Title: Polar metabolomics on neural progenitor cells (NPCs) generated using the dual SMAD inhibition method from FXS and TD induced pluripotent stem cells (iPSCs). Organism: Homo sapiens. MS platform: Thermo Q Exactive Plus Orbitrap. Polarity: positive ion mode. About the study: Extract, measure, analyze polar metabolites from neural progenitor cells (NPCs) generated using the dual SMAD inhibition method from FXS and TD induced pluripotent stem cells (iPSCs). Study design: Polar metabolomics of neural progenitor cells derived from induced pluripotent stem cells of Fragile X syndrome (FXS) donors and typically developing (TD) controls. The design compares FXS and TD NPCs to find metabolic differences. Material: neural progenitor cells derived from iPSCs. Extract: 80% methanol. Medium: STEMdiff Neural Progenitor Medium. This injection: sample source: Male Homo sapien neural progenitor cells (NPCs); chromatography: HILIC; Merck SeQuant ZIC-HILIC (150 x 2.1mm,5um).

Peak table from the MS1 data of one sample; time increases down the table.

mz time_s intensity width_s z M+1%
532.439 359 1.1e5 49 - -
323.062 359 9.5e4 33 - -
211.133 359 7.0e4 40 - -
113.091 359 6.6e4 40 - -
157.170 359 6.6e4 43 - -
471.205 359 6.6e4 13 - -
270.217 359 6.5e4 36 - -
267.154 359 6.3e4 7 - -
190.050 359 6.0e4 43 - -
169.097 359 5.8e4 37 - -
103.087 359 5.7e4 31 - -
258.108 359 4.3e4 11 - -
244.092 361 2.6e5 14 - -
186.076 361 1.7e5 41 - -
222.097 361 1.3e5 40 - -
324.096 361 4.3e4 13 - -
201.123 361 4.2e4 13 - -
204.087 362 3.2e5 39 - -
147.113 362 2.2e5 85 - -
251.070 362 9.5e4 20 - -
188.055 362 7.9e4 10 - -
301.068 362 7.3e4 21 - -
383.217 362 5.9e4 31 - -
491.253 362 5.1e4 9 - -
105.070 362 4.6e4 11 - -
266.074 364 1.1e5 13 - -
110.060 364 8.5e4 46 - -
315.272 364 8.2e4 47 - -
168.113 364 5.4e4 9 - -
205.108 364 5.3e4 30 - -
155.093 364 4.4e4 13 - -
111.067 364 4.0e4 19 - -
157.061 365 2.9e5 14 - -
120.066 365 9.3e4 46 - -
194.102 365 8.1e4 20 - -
448.290 365 7.1e4 44 - -
149.096 365 6.9e4 43 - -
151.086 365 6.7e4 46 - -
156.102 365 6.2e4 31 - -
172.146 365 4.5e4 13 - -
